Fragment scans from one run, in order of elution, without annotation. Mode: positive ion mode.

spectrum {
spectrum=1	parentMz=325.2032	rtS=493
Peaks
119.0567,76
123.0880,59
137.0693,44
223.0759,38
233.8773,36
265.0898,35
282.3046,46
323.1346,76
323.1881,113
325.2026,999
}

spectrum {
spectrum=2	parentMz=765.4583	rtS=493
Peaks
86.0625,16
124.9716,15
184.0520,999
185.0560,38
489.2445,51
490.2448,14
517.2734,37
763.4985,25
765.4595,222
}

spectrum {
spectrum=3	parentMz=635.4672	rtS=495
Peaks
119.0559,446
135.0903,383
159.0938,382
161.1091,420
323.1865,512
333.2311,599
339.1834,999
355.1768,738
633.4275,627
635.4646,567
}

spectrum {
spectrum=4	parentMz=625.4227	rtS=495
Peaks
323.1864,61
325.2020,109
339.1813,35
477.9846,51
540.0055,129
558.0142,44
622.0286,999
623.0315,226
623.4069,101
625.4224,186
}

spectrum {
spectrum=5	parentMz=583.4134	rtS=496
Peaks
119.0569,585
133.0740,515
145.0749,624
157.0769,999
159.0924,523
171.0943,623
173.1101,581
183.0953,622
197.1118,472
209.1131,598
}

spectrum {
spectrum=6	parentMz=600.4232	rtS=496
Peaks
121.0720,12
133.0736,15
149.0704,13
151.0879,12
173.1106,12
211.1290,12
344.1731,257
345.1758,50
597.3961,15
600.4225,999
}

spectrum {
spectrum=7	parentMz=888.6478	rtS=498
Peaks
104.0763,457
184.0520,203
482.3571,262
483.3641,74
510.3863,230
511.3958,75
701.6152,53
870.5927,112
871.6414,60
888.6470,999
}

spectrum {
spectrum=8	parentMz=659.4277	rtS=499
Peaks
84.9944,98
339.1829,157
341.1996,264
355.1786,256
357.1940,239
371.1759,106
373.1897,142
656.4225,274
657.4141,712
659.4276,999
}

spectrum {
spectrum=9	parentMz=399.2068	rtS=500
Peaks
95.0520,45
133.0767,25
145.0750,26
147.0915,32
159.0965,25
175.1303,33
211.1299,25
339.1833,31
383.3250,45
399.2068,999
}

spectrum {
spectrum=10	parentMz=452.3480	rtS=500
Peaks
136.0462,66
140.0506,43
157.0773,51
163.0889,49
184.0515,148
206.1365,56
361.1952,49
388.3424,50
424.3084,77
452.3477,999
}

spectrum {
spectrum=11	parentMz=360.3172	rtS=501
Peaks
103.0240,31
105.0391,999
106.0413,62
107.0549,28
122.0684,169
157.0765,29
159.0935,28
255.1968,29
256.2479,57
360.3168,254
}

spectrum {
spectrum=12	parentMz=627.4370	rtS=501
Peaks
323.1878,166
324.1924,55
325.2029,445
326.2074,89
327.2165,84
339.1844,141
624.0306,71
624.4102,132
625.4218,780
627.4376,999
}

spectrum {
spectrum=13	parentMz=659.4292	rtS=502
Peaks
325.2051,70
339.1854,97
341.1996,152
355.1771,154
356.1869,71
357.1944,126
373.1912,81
656.4165,193
657.4149,490
659.4277,999
}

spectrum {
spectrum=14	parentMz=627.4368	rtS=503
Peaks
323.1862,150
325.2030,410
326.2071,87
327.2171,86
339.1837,143
341.1975,47
624.0323,64
624.4115,111
625.4219,738
627.4373,999
}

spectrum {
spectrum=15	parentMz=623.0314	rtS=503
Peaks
323.1863,185
325.2020,117
339.1824,136
393.9620,138
475.9893,136
477.9836,301
540.0029,711
558.0140,242
621.3976,127
623.0315,999
}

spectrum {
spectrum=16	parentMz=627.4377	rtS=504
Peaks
323.1875,188
325.2029,590
326.2074,106
327.2185,99
339.1823,128
341.1989,71
624.0312,69
624.4104,129
625.4219,948
627.4377,999
}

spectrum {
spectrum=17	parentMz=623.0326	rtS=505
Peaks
323.1871,213
325.2029,160
339.1840,188
393.9645,177
475.9893,149
477.9865,248
540.0040,744
558.0141,209
621.3968,147
623.0317,999
}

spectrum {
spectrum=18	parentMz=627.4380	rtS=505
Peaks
323.1873,149
325.2026,378
326.2061,108
327.2177,66
339.1822,167
340.1851,75
624.0354,77
624.4152,152
625.4225,935
627.4384,999
}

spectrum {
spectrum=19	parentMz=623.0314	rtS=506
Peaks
323.1878,211
325.2031,194
339.1834,286
455.9819,148
475.9885,151
477.9846,281
540.0052,804
558.0159,277
621.3939,142
623.0323,999
}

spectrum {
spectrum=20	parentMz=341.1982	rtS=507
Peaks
95.0169,24
105.0389,25
109.0685,30
157.0809,26
169.0784,28
185.1116,24
199.0522,27
211.1282,46
339.1834,187
341.1980,999
}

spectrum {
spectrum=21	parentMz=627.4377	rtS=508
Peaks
323.1861,219
324.1917,65
325.2024,255
326.2077,62
339.1828,146
341.1988,120
624.0369,57
624.4116,177
625.4219,999
627.4371,897
}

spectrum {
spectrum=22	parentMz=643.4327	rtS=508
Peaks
325.2036,139
339.1835,250
341.1981,310
355.1779,108
357.1943,207
388.1960,145
516.4737,155
640.4080,158
641.4171,989
643.4331,999
}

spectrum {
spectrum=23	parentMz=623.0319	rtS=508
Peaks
323.1875,320
325.2033,250
339.1837,262
455.9832,177
475.9909,159
477.9862,328
540.0048,851
558.0154,240
621.3975,216
623.0322,999
}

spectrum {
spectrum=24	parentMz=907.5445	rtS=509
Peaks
104.0757,11
313.2621,13
651.3008,24
652.3040,8
659.3651,67
660.3683,22
745.4940,15
903.6837,8
904.6846,6
907.5442,999
}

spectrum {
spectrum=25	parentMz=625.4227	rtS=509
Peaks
323.1860,45
325.2036,102
339.1826,62
477.9840,51
540.0052,146
558.0157,47
622.0286,999
623.0321,261
623.4081,135
625.4221,256
}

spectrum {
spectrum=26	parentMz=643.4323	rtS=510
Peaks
260.2223,274
334.2999,201
339.1838,222
341.1990,360
498.4648,630
499.4685,225
516.4755,752
517.4779,312
641.4186,798
643.4332,999
}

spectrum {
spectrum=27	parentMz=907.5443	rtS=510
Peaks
104.0756,23
184.0519,16
313.2622,14
651.3043,27
659.3614,65
660.3706,24
767.4781,22
851.5585,16
905.5894,14
907.5447,999
}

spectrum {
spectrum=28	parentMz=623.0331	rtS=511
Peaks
323.1869,180
325.2026,176
339.1825,171
393.9644,128
455.9822,141
475.9883,152
477.9858,303
540.0042,766
558.0137,240
623.0317,999
}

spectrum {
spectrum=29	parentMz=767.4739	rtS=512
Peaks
161.1091,13
184.0520,482
185.0567,27
333.2315,21
491.2589,170
492.2621,51
517.2751,114
518.2778,36
765.5224,16
767.4735,999
}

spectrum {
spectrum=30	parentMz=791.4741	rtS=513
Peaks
184.0525,241
243.0667,18
333.2358,13
515.2589,160
516.2649,43
517.2734,151
518.2769,38
731.5005,19
789.5330,20
791.4749,999
}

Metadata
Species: Sarcophyton glaucum
MS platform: maXis
Extract: dichloromethane-methanol (1:1)
Strain: S. glaucum clade F
Setting: Short Drop-Off
Method: C18 reverse phase, ESI positive, maXis
Material: soft coral crude extract
Latitude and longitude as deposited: 7.27 N, 134.53 E
Title: Sarcophyton coral samples from Palau
Accession: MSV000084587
